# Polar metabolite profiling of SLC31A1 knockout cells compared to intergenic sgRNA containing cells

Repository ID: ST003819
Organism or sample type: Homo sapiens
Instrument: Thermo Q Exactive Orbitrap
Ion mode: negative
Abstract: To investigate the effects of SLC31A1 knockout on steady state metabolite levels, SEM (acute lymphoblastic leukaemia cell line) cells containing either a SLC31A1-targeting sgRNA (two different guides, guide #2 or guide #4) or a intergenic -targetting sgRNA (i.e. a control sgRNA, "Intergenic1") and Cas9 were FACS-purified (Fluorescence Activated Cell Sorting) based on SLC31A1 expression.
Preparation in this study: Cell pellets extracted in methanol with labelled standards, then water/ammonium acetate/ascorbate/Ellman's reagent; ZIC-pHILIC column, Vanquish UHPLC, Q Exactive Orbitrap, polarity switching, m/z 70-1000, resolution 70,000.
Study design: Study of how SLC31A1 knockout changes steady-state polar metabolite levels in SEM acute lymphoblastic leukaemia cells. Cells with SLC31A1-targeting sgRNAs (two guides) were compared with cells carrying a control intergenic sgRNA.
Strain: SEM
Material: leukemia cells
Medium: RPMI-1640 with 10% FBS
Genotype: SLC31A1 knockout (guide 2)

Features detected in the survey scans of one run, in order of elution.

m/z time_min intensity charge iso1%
305.032 10.90 1.5e5 - -
324.987 10.90 1.4e5 - -
308.992 10.90 1.4e5 - -
279.072 10.90 9.1e4 - -
275.021 10.92 9.3e5 1 10
352.982 10.92 6.9e5 1 11
364.057 10.92 4.3e5 - -
105.023 10.92 4.2e5 - -
71.014 10.92 4.1e5 - -
430.959 10.92 3.5e5 - -
105.049 10.92 2.1e5 - -
293.068 10.92 1.8e5 - -
443.030 10.92 1.4e5 - -
159.030 10.92 1.3e5 - -
221.012 10.92 1.1e5 - -
189.004 10.92 9.3e4 - -
153.001 10.92 8.8e4 - -
161.046 10.94 1.1e6 1 11
87.009 10.94 4.9e5 - -
705.972 10.94 4.6e5 1 30
246.030 10.94 4.3e5 - -
274.025 10.94 2.8e5 - -
727.956 10.94 2.5e5 - -
236.988 10.94 2.0e5 - -
140.983 10.94 2.0e5 - -
131.015 10.94 1.9e5 - -
360.944 10.94 1.8e5 - -
398.967 10.94 1.7e5 - -
333.027 10.94 1.6e5 - -
280.997 10.94 9.4e4 - -
352.041 10.94 8.8e4 - -
348.026 10.96 3.9e5 - -
708.025 10.96 2.2e5 1 29
132.973 10.96 2.1e5 - -
141.019 10.96 1.9e5 - -
96.009 10.96 1.0e5 - -
545.967 10.98 2.4e5 - -
445.054 10.98 1.7e5 - -
263.475 10.99 1.4e6 2 19
259.046 10.99 1.2e6 1 11
392.903 10.99 2.0e5 - -
393.068 10.99 1.3e5 - -
241.035 10.99 1.2e5 - -
158.925 10.99 1.1e5 - -
565.957 10.99 9.9e4 - -
197.010 10.99 9.4e4 - -
467.047 10.99 8.5e4 - -
170.994 11.01 1.4e6 1 6
147.030 11.01 1.2e6 - -
426.022 11.01 8.2e5 - -
270.025 11.01 2.3e5 - -
516.972 11.01 2.2e5 2 39
286.970 11.01 1.3e5 - -
583.966 11.01 1.2e5 - -
150.020 11.01 1.2e5 - -
377.073 11.01 1.1e5 - -
289.033 11.03 2.3e5 - -
167.035 11.03 1.6e5 - -
198.016 11.03 1.2e5 - -
219.015 11.03 1.2e5 - -
123.045 11.03 1.2e5 - -
461.057 11.03 1.1e5 - -
389.073 11.03 1.0e5 - -
143.071 11.03 9.6e4 - -
333.019 11.03 8.7e4 - -
305.052 11.05 1.0e6 - -
185.009 11.05 5.0e5 - -
134.047 11.05 4.8e5 - -
335.007 11.05 1.9e5 - -
139.040 11.05 1.4e5 - -
433.043 11.07 2.3e5 - -
211.025 11.07 2.2e5 - -
351.057 11.07 1.1e5 - -
146.010 11.07 1.1e5 - -
427.026 11.07 9.8e4 - -
119.035 11.09 8.5e5 - -
197.978 11.09 6.7e5 - -
154.003 11.09 2.4e5 - -
154.014 11.09 2.1e5 - -
346.056 11.09 1.1e5 - -
461.038 11.09 1.1e5 - -
431.028 11.09 1.0e5 - -
185.046 11.09 9.7e4 - -
497.058 11.09 9.7e4 - -
74.025 11.09 9.5e4 - -
285.025 11.09 8.5e4 - -
198.004 11.11 5.7e5 1 16
425.039 11.11 4.8e5 - -
311.062 11.11 3.9e5 - -
197.915 11.11 2.6e5 - -
504.959 11.11 1.3e5 - -
346.010 11.11 9.9e4 - -
353.053 11.11 9.7e4 - -
169.014 11.11 8.7e4 - -
149.009 11.13 6.4e5 - -
407.027 11.13 5.7e5 1 18
145.014 11.13 3.3e5 - -
365.017 11.13 2.9e5 - -
277.037 11.13 2.8e5 - -
146.994 11.13 2.8e5 - -
154.003 11.13 2.8e5 - -
72.993 11.13 2.5e5 - -
261.025 11.13 2.2e5 - -
105.023 11.13 2.1e5 - -
201.004 11.13 2.0e5 - -
463.053 11.13 1.4e5 - -
135.022 11.13 1.2e5 - -
161.009 11.15 1.3e6 - -
135.023 11.15 3.1e5 - -
193.035 11.15 3.0e5 - -
113.024 11.15 2.5e5 - -
198.063 11.15 2.5e5 - -
142.999 11.15 1.7e5 - -
453.033 11.15 9.5e4 - -
153.987 11.15 8.9e4 - -
272.041 11.17 6.2e5 - -
378.037 11.17 2.3e5 - -
153.991 11.17 2.1e5 - -
406.031 11.17 1.9e5 - -
401.017 11.17 1.8e5 - -
133.017 11.17 8.7e4 - -
379.033 11.19 8.9e5 1 14
402.995 11.19 5.2e5 - -
249.042 11.19 3.3e5 - -
276.041 11.19 1.0e5 - -
790.942 11.19 9.8e4 - -
426.982 11.21 6.5e5 1 18
135.024 11.21 5.4e5 - -
135.071 11.21 3.4e5 - -
134.987 11.21 2.7e5 - -
735.984 11.21 2.7e5 - -
282.020 11.21 1.2e5 - -
387.969 11.21 1.2e5 - -
795.057 11.21 1.1e5 - -
409.099 11.21 1.1e5 - -
527.068 11.21 8.9e4 - -
437.019 11.23 1.2e6 1 12
395.016 11.23 6.3e5 1 18
164.057 11.23 3.4e5 - -
153.990 11.23 2.8e5 - -
197.909 11.23 1.6e5 - -
208.046 11.23 1.6e5 - -
423.252 11.23 1.5e5 - -
456.993 11.25 1.0e6 1 21
415.037 11.25 7.1e5 1 19
228.997 11.25 5.9e5 - -
310.988 11.25 4.6e5 - -
223.046 11.25 4.2e5 - -
157.012 11.25 3.1e5 - -
534.969 11.25 2.3e5 - -
105.757 11.25 1.3e5 - -
233.155 11.25 1.1e5 - -
101.004 11.25 1.0e5 - -
321.001 11.25 8.4e4 - -
351.038 11.27 9.8e5 - -
199.025 11.27 6.5e5 1 9
307.048 11.27 6.1e5 - -
459.001 11.27 4.2e5 - -
407.008 11.27 2.7e5 - -
350.042 11.27 2.3e5 - -
437.006 11.27 1.8e5 - -
306.053 11.27 1.4e5 - -
101.061 11.27 1.4e5 - -
422.788 11.27 1.4e5 - -
328.937 11.27 1.4e5 - -
346.948 11.27 8.5e4 - -
279.053 11.29 5.3e5 - -
154.005 11.29 3.0e5 - -
481.047 11.29 1.6e5 - -
289.115 11.29 1.4e5 - -
306.940 11.29 1.2e5 - -
437.037 11.29 1.1e5 - -
109.029 11.29 1.0e5 - -
228.984 11.29 9.0e4 - -
178.036 11.29 9.0e4 - -
128.035 11.31 1.4e6 - -
132.030 11.31 8.7e5 - -
273.025 11.31 6.3e5 1 16
108.004 11.31 4.7e5 - -
166.015 11.31 1.6e5 - -
135.038 11.31 1.6e5 - -
97.029 11.31 1.4e5 - -
176.020 11.31 1.3e5 - -
350.975 11.31 1.3e5 - -
104.035 11.31 1.2e5 - -
239.140 11.31 1.2e5 - -
197.968 11.31 1.2e5 - -
474.975 11.31 1.1e5 - -
439.053 11.31 1.0e5 - -
139.023 11.31 9.0e4 - -
480.982 11.31 8.5e4 - -
381.048 11.32 2.2e5 - -
362.051 11.32 2.0e5 - -
352.041 11.32 1.5e5 - -
428.990 11.32 1.5e5 - -
309.992 11.32 1.2e5 - -
236.105 11.32 9.7e4 - -
251.041 11.34 3.1e5 - -
321.027 11.36 5.9e5 - -
198.060 11.36 3.2e5 - -
